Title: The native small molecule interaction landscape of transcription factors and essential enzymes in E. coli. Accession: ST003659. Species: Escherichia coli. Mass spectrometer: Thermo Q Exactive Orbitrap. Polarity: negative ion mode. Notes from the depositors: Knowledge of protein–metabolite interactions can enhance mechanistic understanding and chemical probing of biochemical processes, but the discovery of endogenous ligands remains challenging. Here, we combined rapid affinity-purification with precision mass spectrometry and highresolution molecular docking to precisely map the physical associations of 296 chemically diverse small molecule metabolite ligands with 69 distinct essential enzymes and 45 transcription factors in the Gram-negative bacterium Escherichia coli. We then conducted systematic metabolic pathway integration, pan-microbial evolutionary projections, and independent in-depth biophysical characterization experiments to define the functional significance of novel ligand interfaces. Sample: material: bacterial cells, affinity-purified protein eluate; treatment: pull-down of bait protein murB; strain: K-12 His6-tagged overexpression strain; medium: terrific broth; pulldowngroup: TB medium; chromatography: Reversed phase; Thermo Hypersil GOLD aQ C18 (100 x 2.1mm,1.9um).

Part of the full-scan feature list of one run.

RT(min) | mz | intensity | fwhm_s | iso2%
8.69 | 361.186 | 9.5e4 | 13 | -
8.69 | 216.087 | 9.5e4 | 35 | -
8.69 | 369.192 | 8.5e4 | 43 | -
8.69 | 153.018 | 8.1e4 | 6 | -
8.71 | 369.155 | 9.6e4 | 7 | -
8.75 | 246.106 | 8.7e4 | 13 | -
8.75 | 281.103 | 8.1e4 | 9 | -
8.77 | 689.495 | 1.1e5 | 16 | -
8.77 | 189.076 | 8.3e4 | 8 | -
8.78 | 161.912 | 1.3e5 | 23 | -
8.80 | 178.993 | 9.6e4 | 30 | -
8.80 | 231.050 | 7.7e4 | 15 | -
8.82 | 402.006 | 1.1e5 | 38 | -
8.82 | 179.074 | 8.3e4 | 17 | -
8.84 | 503.226 | 1.2e5 | 27 | -
8.84 | 325.129 | 1.1e5 | 63 | -
8.84 | 195.102 | 9.3e4 | 80 | -
8.84 | 123.007 | 8.7e4 | 8 | -
8.86 | 203.092 | 1.3e5 | 114 | -
8.86 | 152.985 | 1.2e5 | 83 | -
8.86 | 199.133 | 1.2e5 | 23 | -
8.86 | 355.140 | 9.4e4 | 28 | -
8.88 | 333.155 | 1.1e5 | 20 | -
8.88 | 172.097 | 1.0e5 | 8 | -
8.90 | 275.149 | 1.2e5 | 86 | -
8.90 | 165.018 | 9.3e4 | 9 | -
8.92 | 529.267 | 1.1e5 | 48 | -
8.92 | 575.248 | 1.1e5 | 7 | -
8.92 | 619.299 | 1.0e5 | 16 | -
8.92 | 122.023 | 9.8e4 | 466 | -
8.92 | 227.055 | 9.8e4 | 9 | -
8.92 | 544.299 | 9.6e4 | 9 | -
8.92 | 425.231 | 9.2e4 | 7 | -
8.98 | 445.240 | 1.3e5 | 56 | -
8.98 | 299.186 | 1.3e5 | 67 | -
8.98 | 551.343 | 1.2e5 | 39 | -
8.98 | 369.241 | 9.5e4 | 23 | -
9.00 | 470.260 | 1.3e5 | 43 | -
9.00 | 130.991 | 1.2e5 | 31 | -
9.00 | 226.071 | 1.2e5 | 13 | -
9.00 | 201.039 | 1.2e5 | 17 | -
9.00 | 415.197 | 1.1e5 | 10 | -
9.00 | 180.065 | 1.1e5 | 8 | -
9.00 | 718.572 | 1.1e5 | 26 | -
9.00 | 172.060 | 1.1e5 | 28 | -
9.00 | 447.260 | 9.0e4 | 10 | -
9.00 | 194.045 | 8.9e4 | 8 | -
9.00 | 124.998 | 8.7e4 | 9 | -
9.02 | 449.220 | 1.1e5 | 6 | -
9.02 | 130.050 | 1.0e5 | 14 | -
9.02 | 373.150 | 1.0e5 | 6 | -
9.06 | 229.144 | 1.3e5 | 9 | -
9.06 | 118.013 | 1.2e5 | 7 | -
9.06 | 274.137 | 1.1e5 | 56 | -
9.07 | 136.039 | 1.3e5 | 53 | -
9.07 | 283.082 | 1.0e5 | 13 | -
9.07 | 257.066 | 8.9e4 | 27 | -
9.07 | 213.185 | 8.6e4 | 12 | -
9.09 | 451.549 | 9.8e4 | 10 | -
9.11 | 503.226 | 1.3e5 | 9 | -
9.11 | 227.165 | 1.1e5 | 77 | -
9.11 | 227.055 | 1.1e5 | 27 | -
9.13 | 268.155 | 1.0e5 | 21 | -
9.13 | 327.108 | 1.0e5 | 34 | -
9.13 | 281.248 | 1.0e5 | 15 | -
9.17 | 174.076 | 1.2e5 | 28 | -
9.17 | 451.540 | 1.1e5 | 9 | -
9.17 | 415.197 | 9.3e4 | 9 | -
9.19 | 417.213 | 8.8e4 | 7 | -
9.21 | 139.006 | 1.0e5 | 12 | -
9.21 | 158.081 | 9.3e4 | 34 | -
9.23 | 179.045 | 1.2e5 | 15 | -
9.23 | 199.133 | 9.3e4 | 10 | -
9.23 | 214.024 | 8.3e4 | 6 | -
9.25 | 535.312 | 1.3e5 | 58 | -
9.29 | 185.100 | 1.2e5 | 66 | -
9.29 | 487.210 | 1.1e5 | 29 | -
9.29 | 528.247 | 1.1e5 | 50 | -
9.29 | 587.255 | 9.7e4 | 10 | -
9.29 | 201.040 | 9.6e4 | 13 | -
9.31 | 135.893 | 1.3e5 | 23 | -
9.31 | 389.181 | 1.3e5 | 42 | -
9.31 | 146.023 | 1.2e5 | 13 | -
9.31 | 429.212 | 1.1e5 | 14 | -
9.31 | 154.050 | 1.1e5 | 28 | -
9.31 | 611.309 | 9.9e4 | 9 | -
9.31 | 169.069 | 9.3e4 | 29 | -
9.31 | 349.186 | 8.7e4 | 6 | -
9.33 | 311.114 | 1.1e5 | 89 | -
9.33 | 369.155 | 9.9e4 | 8 | -
9.34 | 196.024 | 1.3e5 | 30 | -
9.34 | 361.186 | 1.2e5 | 36 | -
9.34 | 216.095 | 1.2e5 | 69 | -
9.34 | 747.436 | 9.7e4 | 15 | -
9.34 | 230.986 | 8.8e4 | 30 | -
9.36 | 287.077 | 1.0e5 | 32 | -
9.38 | 192.066 | 7.9e4 | 13 | -
9.40 | 118.013 | 9.5e4 | 15 | -
9.42 | 373.150 | 1.2e5 | 38 | -
9.42 | 212.092 | 1.2e5 | 7 | -
